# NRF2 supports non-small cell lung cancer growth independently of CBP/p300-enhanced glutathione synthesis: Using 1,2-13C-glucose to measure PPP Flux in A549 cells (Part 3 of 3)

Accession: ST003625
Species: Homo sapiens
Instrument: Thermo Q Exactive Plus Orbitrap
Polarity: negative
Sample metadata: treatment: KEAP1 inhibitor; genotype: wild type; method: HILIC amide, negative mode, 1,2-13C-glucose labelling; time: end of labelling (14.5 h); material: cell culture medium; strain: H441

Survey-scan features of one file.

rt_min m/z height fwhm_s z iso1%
2.44 305.010 1.9e5 2 - -
2.44 135.894 1.8e5 1 - -
2.44 94.924 1.4e5 4 - -
2.44 241.030 9.7e4 3 - -
2.44 526.165 7.8e4 4 - -
2.45 130.991 1.1e6 4 - -
2.45 179.037 7.4e5 24 - -
2.46 173.045 1.1e5 4 - -
2.46 248.994 7.9e4 17 - -
2.47 119.016 9.6e5 2 - -
2.48 268.094 7.7e4 7 - -
2.48 119.016 9.9e5 1 - -
2.48 135.970 8.2e5 2 - -
2.48 249.100 3.6e5 5 - -
2.49 127.000 9.6e5 4 - -
2.50 130.991 1.1e6 8 - -
2.50 125.899 1.1e5 4 - -
2.51 187.060 2.2e5 4 - -
2.51 226.083 9.6e4 6 - -
2.51 248.846 3.4e5 4 - -
2.51 146.907 1.9e5 3 - -
2.51 60.001 1.5e5 3 - -
2.51 183.102 7.2e4 18 - -
2.52 117.054 1.3e5 4 - -
2.53 116.933 2.2e5 7 - -
2.53 125.899 1.3e5 3 - -
2.53 116.971 1.3e5 10 - -
2.53 354.086 1.1e5 22 - -
2.54 135.970 7.9e5 3 - -
2.54 183.015 1.1e5 3 - -
2.55 249.100 3.4e5 6 - -
2.56 61.989 9.4e4 2 - -
2.56 135.019 1.1e5 29 - -
2.57 95.979 7.4e4 4 - -
2.57 173.081 1.1e5 4 - -
2.58 286.912 2.7e5 56 - -
2.58 248.849 2.2e5 2 - -
2.58 61.988 1.2e5 2 - -
2.58 122.035 8.9e4 22 - -
2.58 61.989 1.2e5 2 - -
2.58 125.899 1.0e5 5 - -
2.59 157.036 9.3e5 4 1 5
2.59 62.003 1.7e5 3 - -
2.59 97.003 8.5e4 3 - -
2.59 127.000 1.1e6 5 - -
2.59 357.062 2.2e5 3 1 22
2.59 220.032 1.3e5 4 - -
2.59 114.030 8.9e4 4 - -
2.59 159.914 7.3e4 4 - -
2.59 217.020 1.6e5 5 - -
2.59 112.954 1.4e5 19 - -
2.59 179.046 9.0e4 5 - -
2.60 215.023 5.2e5 5 - -
2.60 229.144 7.6e4 3 - -
2.61 242.043 3.7e5 5 - -
2.61 181.071 1.7e5 4 - -
2.61 131.025 8.5e4 2 - -
2.61 113.060 8.1e4 5 - -
2.61 248.998 7.5e4 5 - -
2.62 256.961 1.1e5 21 - -
2.62 121.049 8.8e4 3 - -
2.63 248.846 3.0e5 5 - -
2.63 173.045 1.0e5 5 - -
2.63 119.016 1.1e6 8 - -
2.63 116.971 1.2e5 3 - -
2.65 136.060 5.4e5 3 - -
2.65 300.181 2.5e5 3 - -
2.65 187.060 1.2e5 4 - -
2.65 135.970 7.5e5 3 - -
2.65 129.091 3.2e5 39 - -
2.65 101.060 2.1e5 39 - -
2.66 125.899 1.4e5 1 - -
2.67 119.016 1.0e6 2 - -
2.67 215.067 6.0e5 9 - -
2.68 298.070 1.8e5 7 1 18
2.69 119.016 1.1e6 2 - -
2.69 249.100 3.1e5 7 - -
2.70 325.089 5.0e5 6 1 18
2.70 171.077 1.2e5 8 - -
2.70 216.070 7.7e4 5 - -
2.70 151.025 7.4e5 3 - -
2.70 135.970 7.4e5 2 - -
2.70 121.029 3.8e5 1 - -
2.70 116.933 2.2e5 5 - -
2.70 125.899 1.3e5 2 - -
2.71 300.067 8.5e4 6 - -
2.71 103.039 2.9e5 4 - -
2.71 214.021 1.2e5 3 - -
2.72 119.016 1.0e6 2 - -
2.74 135.970 7.8e5 5 - -
2.74 101.023 6.5e5 15 - -
2.74 172.097 2.0e5 3 - -
2.75 248.846 2.9e5 6 - -
2.75 125.899 1.3e5 3 - -
2.75 328.071 1.3e5 13 - -
2.75 132.953 9.6e4 5 - -
2.77 117.927 5.0e5 15 - -
2.77 116.971 1.5e5 5 - -
2.77 100.932 2.7e5 2 - -
2.78 89.023 7.8e5 1 - -
2.78 225.113 4.3e5 4 1 12
2.78 248.994 7.7e4 7 - -
2.78 202.987 1.3e6 6 - -
2.78 188.971 3.2e5 3 - -
2.78 249.102 2.6e5 4 - -
2.78 62.003 1.8e5 4 - -
2.78 105.018 1.4e5 4 - -
2.78 115.919 1.0e5 4 - -
2.78 144.922 9.9e4 3 - -
2.79 140.985 6.9e5 3 - -
2.79 61.972 1.9e5 1 - -
2.79 187.009 1.3e5 4 - -
2.79 119.016 1.0e6 3 - -
2.79 112.984 6.1e5 8 - -
2.79 103.039 2.1e5 3 - -
2.79 165.021 1.4e5 11 - -
2.80 203.990 8.6e4 4 - -
2.80 95.975 7.6e4 3 - -
2.82 119.016 1.1e6 1 - -
2.82 90.026 8.7e5 1 - -
2.82 130.991 7.7e5 22 - -
2.82 125.899 1.2e5 4 - -
2.82 199.987 8.3e4 10 - -
2.82 132.867 1.6e5 24 - -
2.82 130.050 9.8e4 3 - -
2.83 135.970 6.4e5 3 - -
2.83 134.063 4.2e5 2 - -
2.83 248.845 2.8e5 11 - -
2.83 220.045 1.4e5 2 - -
2.83 88.039 1.1e5 3 - -
2.83 217.070 1.1e5 2 - -
2.83 309.033 9.1e4 2 - -
2.83 132.056 3.6e5 2 - -
2.83 133.060 3.5e5 2 - -
2.84 116.034 2.3e5 3 - -
2.84 188.981 8.3e4 2 - -
2.85 116.933 2.0e5 6 - -
2.85 129.029 1.8e5 12 - -
2.85 60.014 1.1e5 1 - -
2.85 145.086 7.6e4 9 - -
2.86 247.013 2.0e5 15 - -
2.86 125.899 1.4e5 2 - -
2.86 60.001 1.6e5 12 - -
2.86 201.037 2.4e5 9 - -
2.86 129.018 9.2e4 5 - -
2.87 189.048 2.1e5 7 - -
2.87 249.103 2.4e5 2 - -
2.88 119.016 1.2e6 4 - -
2.88 187.041 1.9e5 6 - -
2.88 171.027 3.7e5 17 - -
2.88 174.001 1.8e5 15 - -
2.88 142.050 1.1e5 3 - -
2.88 249.020 1.1e5 6 - -
2.88 173.953 1.1e5 11 - -
2.88 227.059 8.0e4 7 - -
2.89 135.970 6.7e5 4 - -
2.89 173.033 1.9e5 17 - -
2.89 205.051 9.1e4 6 - -
2.89 125.899 1.1e5 3 - -
2.89 148.905 7.7e4 11 - -
2.90 92.033 4.8e5 7 - -
2.90 203.044 2.9e5 9 - -
2.90 262.989 1.5e5 16 - -
2.90 239.201 9.8e4 2 - -
2.91 185.011 8.6e4 13 - -
2.92 171.946 2.2e5 16 - -
2.92 117.927 6.3e5 9 - -
2.92 144.029 2.0e5 12 - -
2.92 61.019 1.9e5 3 - -
2.92 215.128 1.2e5 2 - -
2.92 176.008 1.1e5 15 - -
2.92 146.982 9.4e4 10 - -
2.93 99.007 1.1e5 17 - -
2.93 122.024 9.4e4 11 - -
2.93 218.103 5.0e5 2 - -
2.93 249.099 2.6e5 6 - -
2.93 281.099 2.0e5 2 - -
2.93 248.850 1.1e5 2 - -
2.93 157.011 8.6e4 9 - -
2.94 125.899 1.4e5 4 - -
2.94 116.971 9.7e4 4 - -
2.94 298.060 8.3e4 38 - -
2.96 85.998 1.7e5 37 - -
2.96 317.124 9.0e4 3 - -
2.97 119.016 1.2e6 3 - -
2.97 289.102 7.1e5 2 1 17
2.97 333.091 2.5e5 2 1 14
2.97 192.883 1.2e5 49 - -
2.98 128.009 7.3e4 8 - -
2.98 117.927 6.9e5 1 - -
2.98 115.039 5.0e5 10 - -
2.98 248.849 2.1e5 1 - -
2.99 309.280 7.6e4 8 - -
2.99 307.112 2.9e5 2 1 18
2.99 110.035 1.6e5 27 - -
3.00 119.016 1.2e6 3 - -
3.01 116.971 8.1e4 2 - -
3.01 121.013 8.0e4 5 - -
3.02 249.102 2.3e5 4 - -
3.02 95.980 7.9e4 14 - -
